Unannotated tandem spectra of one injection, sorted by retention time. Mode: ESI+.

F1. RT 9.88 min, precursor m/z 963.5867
685.431[100] 686.437[46] 301.141[42] 226.952[39] 299.181[24] 420.883[13] 216.926[12] 305.087[12] 302.147[12] 685.329[11] 352.885[8] 158.970[8] 687.451[7] 300.180[6] 284.912[6] 834.632[5] 301.072[5] 303.148[5] 135.006[5] 893.693[5] 270.985[5] 226.911[5]

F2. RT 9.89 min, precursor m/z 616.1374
616.137[100] 240.089[18] 358.066[15] 299.060[13] 287.008[13] 167.058[12] 357.063[11] 239.093[10] 241.093[8] 302.064[8] 422.991[6] 168.063[6] 300.060[5] 359.068[5] 226.954[5] 355.071[5] 288.009[4] 303.025[4] 284.998[4] 356.061[4] 418.025[4] 268.987[4]

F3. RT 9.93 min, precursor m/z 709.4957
641.501[100] 642.517[35] 551.308[27] 607.387[22] 495.261[18] 552.327[15] 641.423[14] 608.387[14] 577.269[12] 643.509[11] 663.450[10] 577.215[6] 200.950[6] 437.193[6] 664.391[6] 439.205[6] 496.258[5] 216.927[5] 300.997[5] 642.431[4] 553.340[4] 234.961[4]

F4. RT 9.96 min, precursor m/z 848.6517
848.656[100] 846.649[19] 158.969[18] 226.948[12] 577.304[8] 846.563[6] 216.921[5] 641.489[5] 615.473[4] 158.944[4] 845.635[4] 301.185[4] 615.517[4] 642.520[4] 844.601[3] 844.646[3] 577.205[3] 845.514[3] 519.232[3] 578.288[3] 577.257[3] 353.862[2]

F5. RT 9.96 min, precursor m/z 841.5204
841.513[100] 226.953[66] 158.969[27] 362.921[17] 839.161[14] 430.908[13] 294.937[10] 641.514[9] 839.539[8] 200.954[7] 142.942[7] 218.917[6] 839.455[6] 174.190[5] 207.022[4] 294.898[4] 434.993[4] 640.428[4] 221.116[4] 567.889[4] 318.300[4] 649.359[4]

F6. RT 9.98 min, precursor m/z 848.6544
848.659[100] 846.644[23] 226.950[14] 158.968[12] 713.241[4] 577.288[3] 845.618[3] 484.312[3] 615.510[3] 294.940[2] 384.932[2] 578.292[2] 200.955[2] 218.927[2] 192.909[2] 618.208[2] 282.271[2] 437.191[2] 148.940[2] 642.584[2] 665.508[2] 725.544[2]

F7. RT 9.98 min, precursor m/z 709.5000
641.509[100] 642.518[47] 577.270[30] 551.321[24] 200.956[21] 607.393[21] 495.263[15] 642.443[12] 643.499[11] 641.402[10] 437.187[10] 608.343[10] 226.952[9] 552.298[8] 301.216[7] 158.964[6] 95.075[6] 243.140[6] 707.263[6] 146.990[6] 216.924[5] 303.241[5]

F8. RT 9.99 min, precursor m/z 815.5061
815.509[100] 813.593[8] 336.933[8] 200.955[7] 184.069[7] 270.981[7] 226.953[6] 739.583[6] 149.134[6] 812.602[5] 200.926[5] 158.967[5] 561.380[5] 225.111[4] 515.366[4] 185.071[4] 544.260[4] 812.475[4] 342.885[3] 811.600[3] 195.062[3] 142.943[3]

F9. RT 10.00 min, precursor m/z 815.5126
815.510[100] 226.954[19] 200.954[16] 158.968[12] 184.074[10] 270.978[10] 142.937[7] 813.623[7] 336.927[7] 813.497[6] 812.622[6] 811.596[5] 355.078[5] 641.512[4] 813.445[4] 691.520[4] 813.380[4] 531.383[4] 577.279[4] 613.468[4] 214.077[4] 264.271[3]

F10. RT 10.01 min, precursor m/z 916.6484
848.655[100] 226.954[43] 849.658[42] 850.661[17] 158.969[14] 846.628[9] 849.540[8] 848.517[7] 848.454[7] 294.926[6] 851.673[5] 200.958[5] 713.243[5] 135.018[5] 577.274[5] 870.648[4] 871.622[4] 713.214[4] 349.068[4] 915.117[3] 559.491[3] 847.671[3]

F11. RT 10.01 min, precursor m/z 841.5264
841.529[100] 839.178[87] 226.953[65] 839.096[25] 362.921[15] 430.923[14] 158.970[11] 839.619[9] 839.047[8] 840.003[8] 839.504[7] 225.112[6] 294.903[6] 363.936[6] 200.948[6] 227.953[6] 826.622[5] 294.931[5] 174.050[5] 134.019[4] 257.156[4] 498.857[4]

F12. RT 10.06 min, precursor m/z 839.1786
839.179[100] 226.951[24] 356.078[7] 430.911[6] 300.055[5] 158.968[5] 362.916[5] 357.054[5] 294.932[5] 355.065[3] 299.064[3] 223.061[3] 227.028[3] 835.647[3] 373.074[3] 577.272[2] 319.220[2] 360.039[2] 837.638[2] 721.594[2] 557.390[2] 371.103[2]

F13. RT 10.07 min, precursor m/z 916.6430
848.656[100] 849.660[68] 226.953[31] 850.676[20] 846.647[13] 848.503[12] 216.922[8] 849.519[7] 851.693[7] 870.631[6] 577.273[6] 200.958[5] 294.940[5] 577.224[5] 783.575[5] 227.962[5] 850.516[5] 158.966[5] 847.637[5] 851.639[5] 439.870[4] 782.572[4]

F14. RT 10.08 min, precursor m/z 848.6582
848.651[100] 577.280[9] 846.637[7] 158.966[6] 226.953[5] 845.172[4] 578.276[3] 713.260[3] 200.954[2] 844.519[2] 845.548[2] 645.286[2] 184.081[2] 845.992[2] 577.170[2] 845.120[2] 494.316[2] 844.646[2] 846.200[2] 294.936[2] 514.860[2] 846.563[2]

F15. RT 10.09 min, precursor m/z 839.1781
839.180[100] 226.954[44] 362.924[17] 294.935[9] 299.055[9] 430.915[8] 355.074[7] 373.070[5] 302.072[4] 837.623[4] 835.634[4] 223.065[4] 158.962[3] 357.061[3] 498.852[3] 364.916[3] 200.956[3] 362.880[3] 501.882[3] 299.808[3] 703.220[3] 836.600[3]

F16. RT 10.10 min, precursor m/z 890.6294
822.642[100] 823.643[55] 824.642[13] 226.950[11] 158.968[8] 887.694[5] 888.594[5] 820.633[5] 216.916[3] 227.959[3] 888.640[3] 218.915[3] 270.974[3] 844.630[3] 336.927[3] 823.428[3] 888.689[3] 791.958[3] 341.196[3] 225.023[3] 324.992[3] 337.148[3]

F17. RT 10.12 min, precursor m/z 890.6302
822.644[100] 823.648[44] 824.656[19] 823.536[11] 226.954[11] 352.894[6] 820.647[6] 158.961[5] 825.647[5] 823.482[5] 887.673[5] 226.931[5] 822.398[5] 824.574[5] 823.412[4] 216.932[4] 666.453[4] 844.615[3] 888.667[3] 615.490[3] 297.068[3] 554.436[3]

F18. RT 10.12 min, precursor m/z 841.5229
841.530[100] 226.954[79] 839.186[43] 839.129[21] 430.911[12] 362.895[11] 158.967[11] 362.920[11] 839.029[9] 294.929[8] 839.504[5] 378.913[5] 641.627[5] 433.998[5] 635.245[5] 839.595[5] 703.522[4] 319.229[4] 577.238[4] 274.245[4] 180.800[4] 795.599[4]

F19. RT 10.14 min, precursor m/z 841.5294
226.953[100] 841.525[78] 839.174[38] 430.905[21] 158.969[17] 294.941[14] 362.927[12] 838.639[11] 336.922[10] 184.070[8] 839.628[8] 839.471[7] 839.681[5] 838.995[4] 693.400[4] 298.021[4] 161.146[4] 200.955[4] 840.024[4]

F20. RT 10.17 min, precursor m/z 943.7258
943.727[100] 226.955[29] 336.929[12] 270.975[11] 815.477[10] 874.652[10] 880.649[6] 294.943[6] 271.985[6] 158.972[6] 430.923[5] 362.883[5] 396.873[5] 880.563[5] 816.488[5] 200.957[5] 875.640[4] 817.527[4] 806.602[4] 668.539[4] 719.481[4] 668.499[4]

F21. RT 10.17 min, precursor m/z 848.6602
848.659[100] 226.951[15] 577.285[11] 846.636[5] 200.953[5] 216.922[5] 844.526[5] 714.257[4] 846.571[4] 243.896[4] 427.212[4] 781.572[3] 645.253[3] 579.299[3] 188.062[3] 269.215[3] 464.994[3] 498.899[3] 577.226[3] 846.010[3]

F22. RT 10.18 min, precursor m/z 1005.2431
1003.249[100] 1005.250[94] 226.957[10] 1003.075[6] 158.973[4] 1002.981[4] 362.925[3] 1002.908[2] 357.072[2]

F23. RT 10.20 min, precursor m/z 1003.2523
1003.251[100] 226.955[6] 355.073[5] 356.071[3] 371.101[3] 357.066[2] 361.036[2] 362.933[2] 299.060[2] 225.044[2] 358.063[2] 864.709[2] 359.000[2] 300.061[2] 158.968[2] 864.661[2] 360.032[2] 373.088[2] 361.000[1] 429.077[1] 359.050[1] 431.084[1]

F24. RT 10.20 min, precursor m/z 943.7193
226.953[100] 158.968[40] 831.591[18] 667.531[15] 815.512[15] 874.684[13] 226.912[12] 806.672[12] 816.535[12] 200.952[12] 875.688[10] 874.631[10] 807.632[10] 817.498[9] 941.648[9] 294.930[9] 362.930[9] 940.231[9] 217.051[9] 218.059[9] 668.538[8] 818.477[8]

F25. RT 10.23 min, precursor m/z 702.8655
226.955[100] 184.077[54] 158.965[23] 184.050[10] 362.930[10] 185.084[9] 577.279[6] 230.046[5] 227.951[4] 454.007[4] 660.654[4] 135.009[4] 107.970[3] 270.968[3] 430.902[3] 504.041[3] 700.461[3] 294.946[3] 425.202[3] 175.031[3]

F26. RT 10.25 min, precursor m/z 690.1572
690.158[100] 361.025[7] 360.027[6] 226.955[6] 239.091[5] 167.058[5] 359.028[4] 241.094[4] 357.059[4] 687.439[4] 686.500[4] 362.026[4] 432.082[4] 431.076[3] 285.008[3] 227.042[3] 225.043[3] 300.061[3] 355.071[2] 358.060[2] 430.092[2] 618.525[2]

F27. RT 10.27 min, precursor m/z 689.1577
689.156[100] 686.005[14] 361.023[9] 686.505[9] 239.096[7] 359.028[7] 685.501[7] 431.083[6] 360.027[6] 686.438[5] 357.064[4] 617.508[4] 225.045[3] 355.071[3] 167.059[3] 356.064[3] 618.513[3] 362.027[3] 241.094[3] 687.010[3] 240.098[2] 299.061[2]

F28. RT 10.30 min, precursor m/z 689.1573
689.158[100] 686.004[15] 685.503[10] 361.024[9] 686.511[8] 359.028[7] 360.029[6] 685.440[6] 239.095[5] 686.438[4] 167.059[4] 687.009[4] 357.069[4] 431.087[4] 362.023[4] 225.041[4] 618.519[3] 617.510[3] 241.096[3] 355.069[3] 299.059[3] 240.099[2]

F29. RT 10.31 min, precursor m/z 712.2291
643.524[100] 644.524[28] 577.281[22] 578.271[9] 645.535[8] 226.950[6] 577.196[6] 225.040[5] 327.233[5] 643.379[5] 327.211[4] 327.177[4] 243.949[4] 158.963[4] 216.927[4] 401.257[4] 438.991[3] 238.016[3] 709.152[3]

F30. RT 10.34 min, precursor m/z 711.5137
643.526[100] 644.543[36] 577.268[17] 200.955[12] 643.398[12] 645.532[10] 226.946[9] 578.278[9] 643.296[7] 644.453[7] 327.227[5] 216.894[5] 608.413[4] 355.066[4] 578.234[4] 158.966[4] 287.990[4] 216.926[3] 295.105[3] 641.611[3]

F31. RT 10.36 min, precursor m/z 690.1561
690.162[100] 226.954[12] 431.091[11] 361.022[10] 167.055[10] 362.025[9] 687.423[8] 216.921[8] 686.455[7] 686.518[7] 360.018[6] 241.097[6] 618.513[5] 357.053[5] 363.025[5] 343.017[5] 226.048[5] 301.053[5] 432.076[4] 168.064[4] 239.097[4] 344.013[4]

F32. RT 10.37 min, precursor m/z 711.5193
643.522[100] 644.524[40] 577.266[22] 200.954[11] 645.533[11] 578.272[8] 645.489[7] 226.945[6] 132.106[5] 158.973[5] 643.337[5] 551.242[4] 175.018[4] 355.066[4] 437.181[4] 274.966[4]

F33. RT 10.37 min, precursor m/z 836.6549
836.661[100] 226.952[56] 362.928[25] 833.209[18] 834.211[16] 430.891[13] 294.942[8] 329.138[8] 833.666[8] 226.899[7] 227.957[7] 834.637[6] 158.968[5] 216.925[5] 498.917[5] 162.057[5] 218.924[4] 643.553[4] 654.582[4] 834.128[4] 410.243[4] 484.328[3]

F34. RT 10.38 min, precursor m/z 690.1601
690.162[100] 361.025[15] 216.929[11] 362.030[10] 686.437[9] 618.508[9] 357.072[9] 619.522[8] 687.014[8] 686.505[8] 360.022[8] 226.956[7] 687.472[7] 433.088[6] 241.088[6] 158.971[6] 227.042[6] 356.060[5] 225.049[5] 432.087[5] 431.083[5] 287.004[5]

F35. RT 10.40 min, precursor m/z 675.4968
307.150[100] 675.496[34] 200.954[21] 308.155[16] 336.926[4] 349.053[4] 404.917[3] 309.141[3] 226.953[2] 268.948[2] 561.414[2]

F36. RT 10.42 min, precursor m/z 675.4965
307.152[100] 308.155[26] 675.494[24] 200.958[22] 308.069[4] 247.090[4] 270.957[3] 309.147[3] 673.488[3] 226.953[3] 173.157[2] 476.370[2] 136.001[2]

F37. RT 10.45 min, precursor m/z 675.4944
307.153[100] 200.955[74] 308.150[26] 675.497[25] 270.976[17] 226.954[14] 135.010[12] 158.970[9] 336.928[8] 307.078[7] 308.123[7] 350.059[7] 672.477[6] 445.299[5] 174.159[5] 204.996[5] 271.095[5] 203.012[5] 229.181[5]

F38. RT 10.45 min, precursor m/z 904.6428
836.657[100] 226.953[98] 837.662[68] 362.931[38] 430.905[24] 216.916[22] 838.650[18] 294.936[14] 839.675[13] 837.534[10] 243.944[7] 858.647[7] 634.879[6] 643.528[6] 901.686[6] 834.475[6] 834.618[6] 121.108[6] 200.950[6] 335.175[5] 566.828[5] 158.965[5]

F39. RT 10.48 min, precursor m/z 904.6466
836.659[100] 226.953[65] 837.665[49] 362.930[20] 216.924[17] 838.654[16] 430.908[14] 836.551[13] 227.960[9] 841.500[6] 837.517[6] 294.941[6] 498.908[6] 836.472[5] 109.107[5] 307.147[5] 901.675[5] 566.848[5] 427.142[4] 858.660[4] 497.008[4] 834.515[4]

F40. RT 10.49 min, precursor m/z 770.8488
226.951[100] 362.927[18] 158.967[13] 430.910[9] 294.942[8] 294.915[5] 362.832[4] 631.535[4] 336.900[3] 498.905[3] 227.951[3] 294.864[3] 184.073[3] 292.909[3] 363.303[3] 528.389[3] 223.133[2]

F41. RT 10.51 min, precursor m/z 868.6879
868.686[100] 226.953[23] 200.960[10] 216.926[7] 301.140[7] 362.935[7] 864.687[6] 430.900[6] 158.962[6] 866.680[5] 309.964[4] 392.028[4] 243.932[4] 362.884[4] 294.948[4] 190.081[4] 617.748[4] 107.981[4] 227.015[4] 521.456[4] 865.554[4]

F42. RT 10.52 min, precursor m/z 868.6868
868.683[100] 226.948[22] 158.968[14] 294.938[7] 200.946[6] 865.647[4] 864.690[4] 275.167[4] 866.714[4] 216.878[4] 285.209[4] 216.924[4] 430.908[4] 133.006[4] 301.130[4] 270.973[4] 420.888[4] 464.928[4] 801.568[4] 203.058[3] 406.965[3] 267.098[3]

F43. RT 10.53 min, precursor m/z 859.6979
859.695[100] 226.952[26] 856.218[13] 857.197[12] 362.944[9] 542.450[7] 158.968[7] 855.661[7] 725.524[7] 666.404[6] 856.735[6] 857.588[6] 857.684[6] 667.477[5] 666.487[5] 682.261[5] 726.562[5] 404.895[5] 177.168[4] 739.742[4] 352.899[4] 855.738[4]

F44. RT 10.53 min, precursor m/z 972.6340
836.664[100] 226.949[88] 837.667[34] 430.910[28] 838.667[25] 362.922[18] 837.594[16] 498.898[15] 566.880[11] 837.522[10] 841.512[10] 634.887[9] 158.968[9] 216.926[8] 379.921[8] 839.664[8] 839.554[7] 270.988[7] 467.339[7] 226.985[7] 363.897[7] 357.025[7]

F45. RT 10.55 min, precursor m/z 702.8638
226.953[100] 184.073[22] 158.966[17] 333.165[13] 362.930[8] 335.183[7] 335.159[6] 294.931[4] 362.894[3] 185.084[3] 226.887[2] 334.148[2] 430.915[2] 204.953[2] 435.106[2]

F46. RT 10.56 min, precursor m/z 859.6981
859.704[100] 226.954[27] 857.683[9] 216.924[8] 857.641[8] 158.969[6] 270.973[6] 856.732[5] 420.893[5] 726.571[5] 315.011[5] 355.143[5] 542.481[5] 577.440[5] 856.620[4] 274.142[4] 855.713[4] 294.943[4] 856.794[4] 200.947[4] 667.474[4] 252.940[4]

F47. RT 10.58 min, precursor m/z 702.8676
226.952[100] 158.967[27] 184.073[27] 333.160[15] 226.901[6] 294.937[6] 362.910[6] 335.165[4] 577.273[4] 334.166[4] 335.191[3] 158.874[3] 200.956[3] 226.870[3] 470.386[2] 185.073[2] 295.966[2] 226.847[2] 430.890[2] 163.151[2]

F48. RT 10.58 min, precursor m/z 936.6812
868.688[100] 869.697[54] 226.955[48] 870.698[20] 870.658[13] 224.002[12] 158.967[10] 174.022[10] 868.491[9] 871.629[8] 243.929[8] 396.940[7] 869.419[7] 324.985[7] 872.707[7] 324.897[7] 467.031[6] 871.357[6] 328.907[5] 461.201[5] 362.950[5] 174.001[5]

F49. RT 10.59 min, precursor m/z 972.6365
226.953[100] 836.648[68] 430.912[34] 837.659[33] 362.926[25] 294.936[14] 566.861[13] 158.967[13] 838.626[12] 352.903[10] 216.926[8] 837.597[8] 158.940[7] 498.880[7] 566.897[7] 970.621[7] 569.045[7] 226.913[6] 431.929[6] 836.519[6] 264.119[6] 841.577[5]

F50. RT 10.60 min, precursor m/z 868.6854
868.688[100] 226.954[25] 362.924[7] 394.884[5] 430.889[5] 294.937[3] 270.974[3] 737.559[3] 459.167[3] 461.171[3] 302.189[3] 324.026[2] 865.702[2] 168.056[2] 866.697[2] 158.971[2] 865.590[2] 370.932[2] 502.329[2] 498.826[2]

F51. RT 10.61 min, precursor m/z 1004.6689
868.684[100] 226.953[63] 869.674[53] 158.972[12] 868.568[11] 362.908[11] 577.245[9] 294.938[8] 270.978[7] 430.907[7] 867.483[7] 362.945[6] 437.189[6] 865.563[6] 804.990[6] 488.883[6] 871.694[6] 870.691[6] 936.553[6] 728.678[6] 312.942[6] 214.006[5]

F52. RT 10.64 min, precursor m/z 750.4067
709.378[100] 711.383[59] 710.375[49] 712.376[29] 709.244[9] 216.922[8] 226.963[8] 693.349[7] 711.253[5] 158.972[4] 747.601[4] 711.162[4] 362.917[4] 709.939[4] 270.987[4] 710.135[4] 616.568[4] 709.125[4] 340.938[3] 696.371[3] 713.340[3] 713.386[3]

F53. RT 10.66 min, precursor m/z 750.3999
709.383[100] 711.381[57] 710.377[49] 712.377[28] 226.951[16] 709.267[10] 270.972[9] 158.970[8] 135.008[7] 680.593[7] 200.941[6] 616.570[6] 693.373[6] 430.900[5] 544.250[5] 748.592[5] 406.917[4] 748.530[4] 713.336[4] 711.216[4] 709.079[4] 667.955[4]

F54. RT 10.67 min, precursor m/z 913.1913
913.189[100] 226.952[47] 842.531[13] 158.967[12] 841.530[10] 852.693[10] 713.262[8] 227.955[7] 357.077[7] 848.656[7] 285.022[6] 577.280[6] 352.900[6] 225.047[6] 216.918[6] 362.916[5] 167.059[5] 200.959[5] 431.089[5] 727.579[5] 843.541[5] 503.979[5]

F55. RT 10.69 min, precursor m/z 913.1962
913.191[100] 226.954[25] 158.968[8] 356.073[8] 842.503[8] 357.055[6] 843.515[5] 371.108[5] 852.696[5] 200.954[5] 372.105[5] 224.001[4] 785.515[4] 223.066[4] 352.901[4] 472.903[4] 577.246[4] 216.926[4] 336.933[4] 841.548[4] 270.975[4] 359.034[4]

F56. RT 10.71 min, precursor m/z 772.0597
226.954[100] 362.923[43] 430.912[41] 294.938[18] 158.967[17] 772.057[15] 769.600[13] 430.869[12] 498.902[8] 294.909[7] 566.886[6] 227.951[5] 200.952[4] 298.022[4] 216.929[4] 298.048[4] 660.970[3] 336.929[3] 363.921[3] 500.894[3] 158.932[3] 433.067[3]

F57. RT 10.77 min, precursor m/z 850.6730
850.678[100] 226.958[15] 848.653[10] 577.283[10] 200.952[7] 645.284[5] 645.229[5] 158.969[4] 713.258[4] 578.292[4] 294.927[4] 783.539[4] 190.928[4] 216.930[4] 579.305[3] 282.259[3] 437.192[3] 577.212[3] 298.029[3] 847.237[3] 162.978[3] 543.524[3]

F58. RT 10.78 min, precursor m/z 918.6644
850.673[100] 851.676[70] 852.698[62] 226.953[51] 915.196[28] 853.682[24] 713.271[16] 916.199[13] 577.272[13] 158.967[11] 552.244[10] 336.938[9] 851.590[9] 578.274[9] 914.174[9] 851.552[8] 854.661[8] 312.032[8] 645.267[7] 850.469[7] 552.214[7] 917.075[7]

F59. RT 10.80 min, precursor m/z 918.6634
850.672[100] 851.675[43] 852.694[43] 226.951[34] 852.636[21] 853.696[16] 713.265[15] 915.218[14] 916.199[12] 577.275[10] 552.245[10] 174.024[9] 336.934[8] 430.924[8] 158.963[8] 917.111[7] 914.215[7] 419.220[6] 553.209[6] 270.976[6] 850.476[6] 107.974[6]

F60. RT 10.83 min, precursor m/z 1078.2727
1078.270[100] 226.949[6] 876.688[6] 430.911[6] 355.076[5] 371.086[4] 362.924[4] 356.063[4] 850.666[4] 373.092[3] 359.013[3] 876.579[3] 357.070[3] 406.959[3] 362.890[3] 869.678[3] 374.097[3] 431.082[3] 225.038[2] 431.923[2] 372.109[2] 870.715[2]

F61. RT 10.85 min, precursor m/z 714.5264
714.524[100] 645.545[31] 577.283[28] 646.549[21] 343.152[14] 578.284[14] 226.948[12] 712.469[9] 647.560[8] 343.098[6] 579.290[6] 711.498[6] 308.956[6] 644.534[5] 645.403[5] 200.965[5] 174.954[4] 712.512[4] 377.343[4] 711.411[4] 333.204[4] 647.246[4]

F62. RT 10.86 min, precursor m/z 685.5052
619.526[100] 158.971[40] 226.943[26] 620.529[26] 359.031[21] 239.100[18] 321.170[15] 355.071[15] 349.055[15] 225.044[14] 216.929[13] 321.148[12] 360.023[12] 358.999[12] 360.317[12] 404.887[12] 277.066[11] 299.064[11] 429.080[11] 243.952[11] 617.500[10] 276.952[10]

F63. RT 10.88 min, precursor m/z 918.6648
850.683[100] 851.677[46] 852.682[26] 226.954[25] 158.962[9] 853.697[7] 577.281[6] 850.460[6] 294.943[5] 578.282[5] 851.535[5] 852.502[4] 430.905[4] 872.644[4] 851.482[3] 174.011[3] 200.955[3] 312.022[3] 135.013[3] 713.213[3] 854.665[3] 201.963[3]

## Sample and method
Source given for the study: animalia
MS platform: maXis
Preparation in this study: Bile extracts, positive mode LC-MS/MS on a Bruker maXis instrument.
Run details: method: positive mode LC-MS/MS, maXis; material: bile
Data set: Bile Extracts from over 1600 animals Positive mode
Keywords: Bile Acids, Animals, Bile Salts
Repository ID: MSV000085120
